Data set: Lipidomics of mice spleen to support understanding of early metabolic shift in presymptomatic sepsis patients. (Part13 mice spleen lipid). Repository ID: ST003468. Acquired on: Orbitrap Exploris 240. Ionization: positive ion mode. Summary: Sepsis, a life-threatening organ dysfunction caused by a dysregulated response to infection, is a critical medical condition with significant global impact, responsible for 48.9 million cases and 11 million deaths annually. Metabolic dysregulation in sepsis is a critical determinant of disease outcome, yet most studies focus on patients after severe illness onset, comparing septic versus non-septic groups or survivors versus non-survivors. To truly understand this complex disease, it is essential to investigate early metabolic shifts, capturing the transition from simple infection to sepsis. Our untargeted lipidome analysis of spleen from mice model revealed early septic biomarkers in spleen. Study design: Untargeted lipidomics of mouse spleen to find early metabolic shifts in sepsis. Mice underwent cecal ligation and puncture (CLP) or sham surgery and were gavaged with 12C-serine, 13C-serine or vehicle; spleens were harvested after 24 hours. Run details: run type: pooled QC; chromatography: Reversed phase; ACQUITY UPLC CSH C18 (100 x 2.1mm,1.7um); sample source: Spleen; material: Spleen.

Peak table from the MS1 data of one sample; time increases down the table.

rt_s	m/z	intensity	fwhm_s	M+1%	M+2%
397	762.178	5.3e5	18	-	-
397	882.601	3.7e6	6	63	20
397	816.591	3.3e6	8	54	19
397	570.547	2.8e6	5	45	-
397	798.527	1.5e6	5	52	-
397	370.355	1.3e6	10	-	-
397	812.545	7.4e5	5	-	-
397	738.507	6.5e5	8	50	-
397	722.512	5.5e5	4	-	-
397	814.540	5.5e5	15	-	-
398	916.194	3.2e6	22	42	13
399	790.537	3.6e6	5	48	12
399	794.570	2.5e6	8	46	17
399	842.590	5.3e5	6	52	-
399	631.193	5.1e5	8	-	-
399	369.352	3.8e6	10	-	-
399	893.304	8.6e5	10	-	-
399	766.531	7.4e5	15	-	-
399	824.543	5.2e5	6	-	-
399	371.241	4.8e5	9	-	-
400	730.538	1.8e6	8	46	27
400	858.601	1.2e6	7	57	19
400	974.163	9.7e5	7	47	20
400	972.165	8.8e5	7	84	-
400	706.538	8.7e5	6	58	-
400	718.537	6.0e5	8	44	-
400	746.513	4.8e5	6	-	-
401	766.574	4.6e6	6	51	9
401	762.507	2.0e6	6	52	-
401	716.558	1.2e6	6	38	-
401	905.594	7.1e5	7	-	-
401	371.264	2.5e6	4	45	-
401	986.216	2.4e6	7	89	84
401	628.194	2.1e6	86	-	-
401	894.300	7.6e5	9	52	-
401	659.491	5.7e5	5	70	-
401	714.506	5.0e5	10	-	-
401	1014.248	4.6e5	9	75	-
402	722.549	1.6e6	5	95	-
402	892.302	1.1e6	8	-	-
402	780.554	9.1e5	7	50	-
402	696.498	6.9e5	6	49	-
402	732.037	5.0e5	3	94	-
402	1000.268	4.9e6	7	90	96
402	904.591	1.2e6	7	-	-
402	1057.333	5.5e5	6	82	63
402	1042.278	4.9e5	6	92	-
403	1063.214	5.7e5	10	88	59
403	1029.302	4.7e5	6	69	59
404	1406.142	1.2e6	4	97	47
404	725.557	6.1e6	6	46	13
404	928.591	1.7e6	5	45	19
404	787.527	8.5e5	8	36	-
404	878.163	5.4e5	8	-	-
405	741.528	1.1e6	10	49	15
405	877.162	5.4e5	6	-	-
405	879.160	5.0e5	8	53	-
406	801.162	1.9e6	6	75	61
406	893.191	1.5e6	6	66	67
406	878.243	1.2e6	5	83	62
406	841.153	9.7e5	6	80	69
407	640.231	7.1e6	7	55	40
407	864.230	4.3e6	6	82	66
407	520.225	3.2e6	6	44	26
407	892.256	2.0e6	6	87	77
407	857.129	9.0e5	6	83	79
407	580.192	8.6e5	6	44	34
408	844.526	4.8e5	8	53	24
408	828.551	2.1e6	8	50	19
409	740.522	1.6e6	8	-	-
409	790.576	5.5e5	8	48	-
410	918.146	9.5e5	12	-	-
410	933.126	1.5e6	12	-	-
410	919.149	9.0e5	12	69	33
410	556.174	4.9e5	33	-	-
412	915.196	6.0e6	23	-	-
412	968.259	4.7e6	13	91	83
412	954.243	2.3e6	13	88	80
412	772.528	1.8e6	7	51	17
412	770.570	8.4e5	9	52	18
412	910.218	4.3e6	17	89	-
412	934.127	1.3e6	12	88	61
412	917.148	1.1e6	12	-	-
413	812.323	1.9e6	7	70	49
414	728.520	7.0e5	10	41	-
415	1220.199	7.0e5	7	115	105
415	1192.167	5.9e5	7	93	108
415	952.179	4.8e5	11	69	43
415	1164.137	2.2e6	7	98	109
415	864.271	4.7e5	7	88	73
417	760.201	4.9e6	7	70	52
418	788.233	1.2e6	7	78	57
418	812.544	5.6e5	8	53	16
419	1004.267	7.3e5	7	50	-
419	1000.268	2.6e6	8	87	79
419	1014.247	1.6e6	11	90	85
419	938.251	1.4e6	7	80	-
419	875.181	8.0e5	7	87	65
420	738.647	6.8e6	9	47	11
420	986.216	4.9e6	12	95	85
421	1074.287	1.3e6	14	103	96
421	1042.278	1.8e6	10	103	90
421	966.280	8.0e5	9	93	-
423	858.526	8.3e5	8	-	-
423	580.192	5.8e5	6	55	26
424	686.219	5.6e6	9	65	52
424	748.185	8.4e5	9	42	26
424	894.301	5.7e5	19	-	-
424	874.491	5.1e5	9	52	-
425	820.169	6.5e5	10	-	-
426	792.591	5.6e6	9	56	16
426	858.600	4.2e6	8	55	18
426	729.590	9.3e5	9	55	-
426	804.267	8.9e5	13	71	65
426	896.164	5.4e5	6	84	-
427	1060.231	9.6e5	6	85	90
427	952.227	4.7e5	5	-	-
429	759.278	1.2e6	6	-	-
429	770.277	8.7e5	8	-	-
429	820.279	8.7e5	42	-	-
429	651.146	1.3e6	7	-	-
429	652.148	9.9e5	6	61	-
429	596.222	7.2e5	90	-	-
430	765.192	3.4e6	7	64	48
430	445.120	2.3e6	8	47	29
430	771.275	2.0e6	7	-	-
430	268.978	1.0e6	8	-	-
430	790.300	9.1e5	7	-	-
430	750.216	7.5e5	9	-	-
430	751.212	6.9e5	7	-	-
430	341.018	4.7e5	4	-	-
431	745.190	4.1e6	7	-	-
431	355.070	3.7e6	7	31	26
431	746.189	3.5e6	9	43	-
431	299.062	2.2e6	8	-	-
431	758.277	2.0e6	8	-	-
431	866.227	1.1e6	10	-	-
431	760.272	1.0e6	7	-	-
431	729.234	1.0e6	9	-	-
431	519.138	8.7e5	9	-	-
431	749.215	8.0e5	7	-	-
431	308.026	6.7e5	7	-	-
431	894.255	6.0e5	4	-	-
431	821.276	5.3e5	10	-	-
431	786.310	6.9e6	7	63	52
431	429.089	4.7e6	7	35	23
431	359.029	3.0e6	7	23	20
431	785.285	1.4e6	8	-	-
431	684.204	9.8e5	8	-	-
431	225.043	6.5e5	10	-	-
432	285.009	8.3e5	6	-	-
432	300.061	5.1e5	4	-	-
433	791.249	6.1e6	7	80	49
433	203.086	2.2e6	7	-	-
433	816.264	1.6e6	7	77	-
433	969.261	1.3e6	7	74	49
433	968.261	1.3e6	8	-	-
434	836.198	3.8e6	11	80	69
434	864.232	1.5e6	9	77	-
434	892.259	8.0e5	5	69	-
434	966.280	5.5e5	3	77	-
434	954.239	5.1e5	4	-	-
435	925.516	1.1e6	6	67	-
435	940.231	1.1e6	6	75	76
435	915.198	7.7e5	10	-	-
435	910.218	2.1e6	7	82	94
435	906.315	2.0e6	20	87	86
435	817.217	5.8e5	8	-	-
436	932.623	6.7e5	5	-	-
436	454.462	4.7e5	3	-	-
436	909.545	2.1e6	7	48	19
437	887.564	6.3e6	7	57	17
437	627.535	3.6e6	7	48	12
437	1000.267	2.5e6	9	98	94
437	762.531	1.2e6	9	-	-
437	909.311	8.5e5	19	52	-
437	840.625	5.6e5	9	-	-
438	858.599	3.5e6	8	60	17
438	754.535	2.0e6	11	51	-
438	807.571	7.8e5	11	-	-
438	742.577	7.5e5	10	45	-
438	867.523	5.5e5	10	-	-
438	783.477	2.0e6	8	-	-
438	1074.291	1.0e6	9	99	93
438	894.295	6.9e5	13	-	-
438	729.589	5.1e5	7	-	-
439	801.545	9.8e5	5	87	-
439	855.660	6.5e5	7	60	-
439	1184.838	5.6e5	5	98	-
440	930.610	1.0e6	9	57	-
440	410.762	8.6e5	9	64	-
440	805.049	8.5e5	6	-	-
440	793.556	7.7e5	5	134	-
440	786.504	8.6e5	9	45	-
440	763.529	5.7e5	9	-	-
441	820.525	5.2e6	8	50	25
441	862.288	4.0e6	7	73	63
441	783.496	1.4e6	8	-	-
441	866.526	1.2e6	10	-	-
441	872.538	8.0e5	8	-	-
